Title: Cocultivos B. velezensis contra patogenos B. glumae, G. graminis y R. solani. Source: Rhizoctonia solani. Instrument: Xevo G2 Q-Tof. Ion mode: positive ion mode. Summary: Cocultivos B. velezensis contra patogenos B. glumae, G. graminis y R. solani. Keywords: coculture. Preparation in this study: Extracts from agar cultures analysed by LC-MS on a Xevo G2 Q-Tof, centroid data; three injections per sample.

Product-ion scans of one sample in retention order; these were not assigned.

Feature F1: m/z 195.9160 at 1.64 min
120.958|100  138.969|35  138.950|14  99.004|10  78.986|10  96.965|9  129.075|9  115.063|7  116.981|7  141.075|7

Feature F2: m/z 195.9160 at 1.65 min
138.960|100  120.956|94  113.942|11  106.988|9  72.992|9  115.062|9  113.965|8  116.980|8  72.941|7  77.038|7

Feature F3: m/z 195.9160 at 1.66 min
138.957|100  120.958|95  60.986|10  72.990|10  97.034|8  113.962|7  138.978|6  70.070|6  115.061|5  158.962|5

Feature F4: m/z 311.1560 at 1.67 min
209.880|100  210.884|63  227.887|37  167.065|35  311.153|27  210.938|22  185.075|19  228.896|18  191.864|17  198.933|14

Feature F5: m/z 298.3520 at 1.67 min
298.354|100  186.226|33  158.195|24  112.042|5  193.080|4  159.198|4  147.084|4  156.185|4  187.231|4  180.076|3

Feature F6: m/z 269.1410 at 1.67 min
120.957|100  138.967|75  140.053|29  156.974|14  199.934|13  93.060|11  151.090|10  167.063|10  180.935|7  198.941|7

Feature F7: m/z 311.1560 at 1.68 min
209.881|100  210.883|50  211.879|25  198.934|19  167.064|14  210.934|12  227.889|12  185.076|12  311.154|11  229.886|10

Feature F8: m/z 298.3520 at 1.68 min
298.352|100  158.195|35  186.228|30  72.089|7  184.211|5  184.997|5  182.942|5  159.197|4  122.944|4  200.939|4

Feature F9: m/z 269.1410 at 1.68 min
138.969|100  120.957|91  186.086|27  167.069|24  198.936|20  121.954|18  78.040|16  241.075|14  140.968|14  156.981|13

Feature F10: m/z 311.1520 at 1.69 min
209.878|100  210.885|77  211.877|65  227.889|25  229.887|20  198.929|19  311.152|13  245.898|12  164.928|12  210.937|10

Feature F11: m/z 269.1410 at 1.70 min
120.957|100  138.967|95  167.065|22  190.858|12  223.091|11  156.982|10  120.086|9  122.956|7  140.966|7  167.940|7

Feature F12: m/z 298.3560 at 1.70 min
298.356|100  158.194|63  186.223|42  138.968|14  118.071|12  198.941|9  96.088|8  109.130|8  182.931|7  128.042|7

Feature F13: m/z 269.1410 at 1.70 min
120.957|100  138.967|76  102.045|24  171.945|23  140.055|18  206.091|10  167.069|9  103.058|8  215.009|7  156.978|7

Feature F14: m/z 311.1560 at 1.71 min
209.880|100  210.880|62  227.885|58  228.891|48  211.879|41  198.937|37  167.065|25  192.868|17  270.924|14  193.884|13

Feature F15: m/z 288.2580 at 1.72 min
88.079|100  200.935|40  182.913|22  168.923|21  130.068|17  138.970|14  184.991|14  215.023|13  182.926|12  116.059|12

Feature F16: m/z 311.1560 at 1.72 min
209.881|100  210.882|61  211.879|37  198.937|21  83.088|20  228.896|20  182.942|16  180.938|15  229.885|14  227.891|13

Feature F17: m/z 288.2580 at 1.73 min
88.079|100  200.931|29  242.254|21  74.062|16  182.927|13  106.086|11  89.081|11  141.076|10  157.971|10  91.058|9

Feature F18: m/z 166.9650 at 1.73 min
135.018|100  136.023|38  109.015|34  124.026|23  77.041|15  80.055|14  108.006|13  134.011|13  110.021|12  92.052|8

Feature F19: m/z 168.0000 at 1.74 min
135.018|100  136.025|35  109.014|30  167.998|21  108.007|17  124.025|16  77.040|15  92.054|9  80.054|6  134.009|6

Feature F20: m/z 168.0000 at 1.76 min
135.018|100  136.025|30  109.014|28  108.006|18  124.025|17  167.998|14  110.020|6  80.053|4  90.039|4  92.054|4

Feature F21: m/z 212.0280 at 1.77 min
167.998|100  135.018|66  136.025|33  165.983|21  109.014|19  124.026|16  108.006|9  169.001|7  92.054|6  166.985|5

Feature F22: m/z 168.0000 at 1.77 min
135.017|100  136.025|36  109.014|31  108.006|22  124.026|20  167.998|18  110.022|15  77.042|12  80.052|12  92.052|11

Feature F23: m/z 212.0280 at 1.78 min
167.999|100  135.017|83  136.025|49  124.025|28  165.983|21  109.014|17  108.007|13  122.012|8  110.020|7  92.052|7

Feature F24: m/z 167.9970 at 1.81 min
135.018|100  136.024|35  109.015|31  124.025|24  167.999|15  108.006|13  137.017|9  110.021|8  92.053|4  91.044|4

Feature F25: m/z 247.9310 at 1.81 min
120.957|100  132.907|74  149.912|68  138.968|45  167.921|27  150.918|25  124.094|23  131.089|18  177.074|15  104.962|14

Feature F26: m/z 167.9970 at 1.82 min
135.018|100  109.014|41  136.024|41  108.008|24  124.025|21  80.051|17  90.038|17  110.021|11  167.997|11  92.052|11

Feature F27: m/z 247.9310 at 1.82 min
149.912|100  138.967|85  120.957|72  132.906|42  167.924|41  124.089|34  168.926|34  104.958|32  150.920|31  203.078|21

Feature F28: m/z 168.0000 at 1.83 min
135.019|100  136.026|41  124.027|38  109.013|35  80.053|21  168.001|21  88.983|18  115.063|15  130.994|12  79.001|11

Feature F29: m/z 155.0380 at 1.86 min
111.047|100  71.016|43  68.996|15  98.987|14  72.937|12  155.038|11  83.055|10  85.033|8  110.048|7  143.080|5

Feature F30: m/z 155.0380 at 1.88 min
111.046|100  65.039|19  71.017|12  69.001|12  113.963|7  72.989|6  83.049|6  72.941|4  115.049|4  66.044|3

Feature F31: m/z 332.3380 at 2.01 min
91.058|100  240.272|37  107.051|16  92.063|11  258.900|6  167.997|3  200.938|3  231.081|3  241.279|3  134.034|2

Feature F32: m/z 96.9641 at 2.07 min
80.977|100  62.962|38

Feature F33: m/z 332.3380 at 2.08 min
240.272|100  117.069|16  276.899|16  258.916|11  332.338|11  227.084|11  240.892|5  169.065|4  278.896|3  174.934|3

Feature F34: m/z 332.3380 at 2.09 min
91.058|100  240.276|28  107.051|11  92.061|8  200.930|4  276.899|3  258.903|2  258.890|2  215.090|2

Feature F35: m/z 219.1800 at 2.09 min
120.957|100  138.968|54  203.145|35  119.088|31  105.072|26  133.106|21  88.021|20  129.078|19  145.119|17  91.059|17

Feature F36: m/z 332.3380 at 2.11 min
91.057|100  258.905|19  240.275|17  92.058|9  241.277|6  210.897|4  89.937|4  130.075|3  167.064|3  149.915|3

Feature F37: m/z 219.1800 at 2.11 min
120.957|100  138.968|61  91.056|34  133.106|26  105.072|23  203.151|19  119.090|17  116.069|15  92.068|14  152.056|13

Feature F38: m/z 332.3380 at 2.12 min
91.057|100  258.904|23  240.272|18  200.933|10  193.150|6  276.908|5  285.151|5  287.100|5  89.046|5  92.061|5

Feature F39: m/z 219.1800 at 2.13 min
120.958|100  203.146|65  138.967|60  119.091|43  105.074|42  133.106|34  131.089|27  128.063|26  129.074|23  91.058|20

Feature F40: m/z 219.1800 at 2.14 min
120.957|100  138.970|37  203.152|33  105.074|28  119.089|22  91.058|19  133.107|15  121.103|15  145.106|14  128.058|14

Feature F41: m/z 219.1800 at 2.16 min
120.957|100  138.969|55  119.087|35  91.057|31  105.073|23  131.088|20  203.141|17  147.123|15  115.059|15  204.151|15

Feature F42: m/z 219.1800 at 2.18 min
120.957|100  138.967|65  203.149|57  119.090|50  133.107|40  91.056|38  105.072|38  117.074|26  145.107|25  121.105|19

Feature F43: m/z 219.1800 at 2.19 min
120.957|100  138.969|47  203.147|37  145.107|28  133.103|27  91.055|26  119.090|19  121.108|19  105.072|14  161.099|13

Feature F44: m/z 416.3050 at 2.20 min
219.180|100  203.148|36  220.184|14  91.058|4  204.151|3  121.104|3  133.105|2

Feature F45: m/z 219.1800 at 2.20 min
120.958|100  138.968|30  119.089|20  203.150|20  219.179|16  91.057|15  89.017|13  105.073|13  145.106|9  187.117|9

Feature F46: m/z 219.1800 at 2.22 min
120.958|100  138.970|51  128.045|16  105.076|15  121.956|11  203.150|8  88.989|6  77.041|4  133.107|4  79.002|4

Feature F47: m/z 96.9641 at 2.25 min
62.964|100  80.979|81  61.016|30

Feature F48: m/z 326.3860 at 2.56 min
326.383|100  186.227|68  198.935|41  209.879|37  227.889|17  211.880|8  226.931|7  238.892|7  184.213|5  191.870|5

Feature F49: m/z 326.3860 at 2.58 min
326.386|100  186.225|44  209.879|32  198.935|30  227.889|15  226.927|7  187.228|7  180.930|7  245.899|4  216.946|4

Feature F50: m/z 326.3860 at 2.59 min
326.384|100  186.227|64  198.935|45  209.879|41  227.890|14  180.924|12  184.211|11  216.946|7  226.928|7  210.878|7

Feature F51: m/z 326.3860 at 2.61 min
326.383|100  186.226|91  198.936|89  209.880|51  227.890|16  216.944|15  187.229|12  184.216|11  226.932|11  180.930|9

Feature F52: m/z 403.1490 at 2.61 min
373.100|100  330.078|16  374.094|14  327.092|13  183.031|13  211.032|11  355.081|9  301.071|9  375.103|8  358.073|8

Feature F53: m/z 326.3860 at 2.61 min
326.385|100  209.880|54  198.936|51  186.226|48  227.891|29  180.925|17  220.885|12  245.902|10  216.953|9  225.891|9

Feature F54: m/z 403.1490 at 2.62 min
373.098|100  327.099|25  330.077|15  183.034|15  301.076|15  313.068|15  374.101|14  211.024|10  329.066|9  302.086|7

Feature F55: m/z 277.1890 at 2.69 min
179.112|100  235.174|85  133.915|55  198.937|51  132.908|45  120.956|41  149.910|38  167.923|31  180.927|27  138.970|24

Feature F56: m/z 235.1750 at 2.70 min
138.966|100  120.956|99  104.961|52  150.970|42  122.972|37  132.909|25  132.959|16  150.917|9  121.956|8  122.956|7

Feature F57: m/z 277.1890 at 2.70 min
179.111|100  235.175|79  133.915|32  132.908|23  180.926|16  198.937|15  150.921|14  217.164|14  149.910|13  138.967|13

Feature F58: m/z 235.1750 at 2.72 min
120.957|100  104.962|95  138.968|54  150.968|45  132.908|27  88.962|18  122.974|16  112.958|12  132.969|11  132.953|11

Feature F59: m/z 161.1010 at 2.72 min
131.053|100  103.057|81  105.074|57  145.069|56  121.069|55  146.076|42  77.042|42  128.065|41  117.075|41  91.057|40

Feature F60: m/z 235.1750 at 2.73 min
120.956|100  104.961|72  138.969|55  122.970|36  150.964|36  88.969|26  179.110|21  166.961|19  148.952|16  107.051|15

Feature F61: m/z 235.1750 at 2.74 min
104.962|100  120.958|89  138.970|66  132.954|55  150.970|43  122.970|29  121.956|23  123.044|23  122.952|15  88.965|13

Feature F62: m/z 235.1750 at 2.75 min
120.957|100  138.968|94  104.961|77  132.957|39  122.972|29  150.972|25  132.905|11  133.914|10  95.052|8  179.114|8

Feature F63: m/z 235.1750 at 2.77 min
138.967|100  104.962|76  120.956|72  150.966|43  132.961|31  122.974|25  179.114|17  105.964|11  138.988|11  133.917|11

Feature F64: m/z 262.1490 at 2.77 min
246.118|100  247.124|33  262.150|28  232.103|17  203.135|15  187.103|14  186.095|11  248.127|5  202.128|4  188.113|4

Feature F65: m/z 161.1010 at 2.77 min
131.053|100  145.069|64  105.073|55  146.076|49  91.058|44  77.042|43  103.057|42  115.058|41  121.069|38  127.057|29

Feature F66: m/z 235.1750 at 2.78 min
120.956|100  104.963|96  138.967|61  150.969|37  122.972|25  132.958|24  149.022|20  120.946|18  88.966|12  121.104|9

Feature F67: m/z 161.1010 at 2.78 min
131.053|100  145.068|41  77.042|38  121.069|34  115.058|33  103.058|32  91.058|31  105.072|31  127.058|30  146.076|30

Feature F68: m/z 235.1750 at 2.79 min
120.957|100  104.962|100  138.968|87  150.969|43  132.909|43  122.972|30  132.955|30  95.054|18  121.952|16  133.913|15

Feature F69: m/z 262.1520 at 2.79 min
246.118|100  247.124|30  203.135|14  187.103|14  186.095|11  232.105|9  205.078|6  206.085|6  202.134|6  248.129|5

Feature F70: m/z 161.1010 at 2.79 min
131.052|100  115.057|70  105.073|65  121.069|64  145.069|63  91.059|50  77.042|46  117.074|46  103.058|42  127.061|34

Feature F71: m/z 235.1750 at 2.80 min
120.957|100  138.968|76  104.962|58  150.970|26  122.977|21  166.962|14  122.964|14  132.955|12  133.919|11  105.967|10

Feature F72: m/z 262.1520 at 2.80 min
246.118|100  262.149|42  247.126|36  203.135|26  186.096|19  232.102|16  187.103|13  206.086|12  173.085|8  146.100|6

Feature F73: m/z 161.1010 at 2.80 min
131.052|100  105.073|55  146.078|53  91.057|53  121.069|52  77.042|41  128.064|41  117.073|33  103.060|29  127.058|29

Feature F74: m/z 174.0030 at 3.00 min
121.031|100  93.037|85  149.027|79  65.042|63  150.033|4  60.991|4  98.022|3  78.997|3

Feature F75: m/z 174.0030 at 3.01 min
149.028|100  93.037|84  121.033|78  65.042|61  131.044|4  128.065|2

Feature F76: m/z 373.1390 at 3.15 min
343.088|100  344.092|16  183.033|13  297.081|11  300.069|10  271.068|10  328.064|10  211.029|8  325.078|6  299.061|5

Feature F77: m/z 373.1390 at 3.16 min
343.088|100  344.093|15  183.034|12  297.082|10  328.063|10  300.069|7  271.069|7  211.029|7  299.062|5  283.068|5

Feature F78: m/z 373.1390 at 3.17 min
343.087|100  344.090|15  183.033|14  300.068|10  328.064|7  211.028|7  297.079|7  271.064|7  299.062|4  229.055|4

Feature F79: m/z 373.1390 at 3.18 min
343.088|100  183.034|17  271.066|14  344.091|14  300.061|12  211.028|10  325.080|9  328.064|9  297.081|6  135.047|6

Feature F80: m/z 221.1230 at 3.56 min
120.958|100  138.968|46  122.956|10  97.971|5  156.978|3  113.959|3  121.958|2  205.073|2  115.057|2  140.961|2

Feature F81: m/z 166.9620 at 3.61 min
135.018|100  134.008|30  96.963|22  92.052|18  109.013|18  84.936|15  128.068|14  136.025|11  79.001|10  138.057|9

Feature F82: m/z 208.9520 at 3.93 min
120.958|100  138.968|40  78.989|21  104.963|20  96.966|18  72.047|13  140.048|12  121.955|10  146.075|7  148.957|7

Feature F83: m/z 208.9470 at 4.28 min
120.957|100  78.991|33  102.039|30  72.049|26  138.966|22  96.965|11  146.067|11  120.053|8  194.113|8  152.067|8

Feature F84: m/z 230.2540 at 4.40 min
151.043|100  152.048|26  151.080|12  105.037|10  153.049|10  95.052|8  139.057|8  108.023|7  132.898|5  119.086|4

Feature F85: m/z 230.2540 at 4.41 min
151.043|100  95.054|32  77.042|28  105.035|23  108.025|15  152.049|15  78.047|8  96.058|7  109.033|3  168.061|3

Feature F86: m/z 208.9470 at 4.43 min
120.958|100  78.990|51  138.967|33  104.966|29  96.963|22  78.001|20  122.949|19  72.051|19  100.029|16  149.910|16

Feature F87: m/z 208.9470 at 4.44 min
78.987|100  120.958|69  138.967|65  120.049|50  104.963|35  96.965|32  139.053|24  147.068|19  146.068|18  122.975|13

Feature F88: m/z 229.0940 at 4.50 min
151.044|100  95.053|28  77.042|27  105.037|19  108.023|12  152.047|8  123.049|5  80.029|2  78.045|2

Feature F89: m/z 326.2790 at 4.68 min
209.880|100  227.891|41  210.877|22  198.934|15  192.875|9  228.885|7  72.933|7  216.955|6  207.881|6  258.904|5

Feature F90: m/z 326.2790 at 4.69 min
209.877|100  227.889|27  198.935|24  176.894|8  245.908|8  276.277|6  212.244|6  226.898|5  135.092|4  312.296|4

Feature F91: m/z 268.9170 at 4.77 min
138.968|100  147.104|37  158.100|20  121.956|18  156.976|18  120.962|15  147.054|15  200.146|15  117.069|15  140.963|14

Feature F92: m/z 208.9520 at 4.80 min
78.986|100  120.954|47  104.963|26  138.961|23  120.052|21  120.976|17  78.004|17  146.067|17  104.019|16  138.972|14

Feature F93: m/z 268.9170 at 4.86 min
120.955|100  138.968|34  95.058|22  200.150|20  170.100|18  174.132|16  180.929|15  177.037|13  156.970|13  98.967|12

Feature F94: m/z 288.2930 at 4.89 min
249.191|100  233.159|67  177.093|53  88.078|32  250.195|29  131.056|25  219.145|25  203.112|14  288.293|13  175.076|12

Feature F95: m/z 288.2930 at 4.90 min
249.194|100  233.156|49  70.067|29  200.935|29  131.088|22  65.039|21  251.061|19  123.052|18  88.078|16  102.096|16

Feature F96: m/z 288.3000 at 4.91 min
233.157|100  249.195|64  203.115|22  88.080|19  219.146|13  70.069|12  160.097|12  65.041|10  184.935|10  218.062|10

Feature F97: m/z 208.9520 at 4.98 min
120.957|100  78.983|37  78.005|36  78.988|27  120.052|26  78.976|26  72.049|25  82.980|25  140.968|24  104.961|23

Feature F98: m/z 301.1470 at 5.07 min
91.058|100  209.880|11  114.096|11  207.885|11  166.084|10  142.078|8  244.274|8  219.151|7  101.928|7  195.111|7

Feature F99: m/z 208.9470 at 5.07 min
78.988|100  120.958|73  78.001|24  96.967|23  72.046|20  193.084|19  98.019|14  122.952|13  77.037|13  104.966|11

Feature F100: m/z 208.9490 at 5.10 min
78.987|100  120.959|46  96.965|27  138.973|17  120.055|11  80.983|8  148.991|8  100.964|7  72.049|7  102.040|7

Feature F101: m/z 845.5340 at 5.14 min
845.538|100  183.109|1  523.284|1  593.582|1  556.561|1  542.479|1  419.211|1  494.407|1  271.156|1  405.960|1

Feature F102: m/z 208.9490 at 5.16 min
78.988|100  120.956|69  166.043|44  122.970|25  138.967|24  96.959|21  102.041|21  146.067|21  72.048|18  117.070|17

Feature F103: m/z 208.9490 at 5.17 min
78.987|100  120.958|57  72.049|55  138.971|40  96.965|21  120.968|20  104.961|14  102.042|11  121.009|10  167.079|9

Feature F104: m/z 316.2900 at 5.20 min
88.079|100  106.091|86  95.090|25  255.238|16  70.068|14  254.257|11  107.092|8  81.075|7  130.050|6  109.106|5

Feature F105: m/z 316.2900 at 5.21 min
106.090|100  88.079|77  70.068|20  298.284|10  96.963|10  137.048|9  130.976|9  95.087|8  258.892|7  147.923|5

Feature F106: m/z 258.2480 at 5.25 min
72.047|100  230.255|99  212.244|51  240.238|18  85.104|13  231.259|13  241.249|12  71.089|9  171.125|4  86.109|4

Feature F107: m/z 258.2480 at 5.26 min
230.250|100  212.244|65  240.238|23  156.058|17  240.223|12  198.932|11  258.251|10  231.264|8  231.240|6  189.129|5

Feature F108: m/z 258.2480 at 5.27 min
230.255|100  72.048|80  212.244|49  240.235|31  85.103|24  71.090|8  213.233|8  193.022|7  231.263|7  90.060|7

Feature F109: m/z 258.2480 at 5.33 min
230.254|100  240.235|67  212.244|63  231.258|13  258.246|10  152.053|9  128.073|7  139.087|6  180.927|6  127.063|6

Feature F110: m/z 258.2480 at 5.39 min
72.046|100  212.243|38  240.238|36  71.088|29  230.255|26  85.105|11  213.249|10  231.257|10  189.942|6  241.241|6

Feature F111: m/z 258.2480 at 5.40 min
72.048|100  230.254|84  212.243|83  240.245|38  241.239|21  85.107|18  71.091|15  188.123|15  231.252|15  235.132|13

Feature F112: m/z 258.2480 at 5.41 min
230.254|100  72.048|82  212.240|60  71.088|49  240.240|30  85.107|10  213.246|10  212.272|10  232.104|9  231.263|9

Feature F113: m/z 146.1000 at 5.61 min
103.959|100  62.932|94  105.961|74  64.931|72  130.068|72  91.057|67  102.045|63  141.064|57  89.042|56  105.946|55

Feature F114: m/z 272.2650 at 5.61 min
230.254|100  212.245|21  87.046|15  231.257|14  255.258|2  254.249|2

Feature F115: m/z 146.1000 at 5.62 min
91.056|100  117.063|70  103.958|49  130.071|47  90.049|44  64.930|42  115.054|38  93.061|31  62.932|29  129.063|25

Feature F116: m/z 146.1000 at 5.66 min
62.932|100  64.930|85  91.057|48  105.959|40  117.059|34  130.068|24  115.053|23  90.046|22  105.952|17  105.965|15

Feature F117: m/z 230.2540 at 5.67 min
217.097|100  216.086|86  202.078|59  203.084|41  103.056|40  217.083|37  204.085|37  215.086|37  80.054|33  216.104|28

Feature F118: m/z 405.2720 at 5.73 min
405.267|100  293.152|7  134.100|4  318.870|4  198.935|4  266.224|4  217.204|3  142.064|3  148.112|3  160.877|3
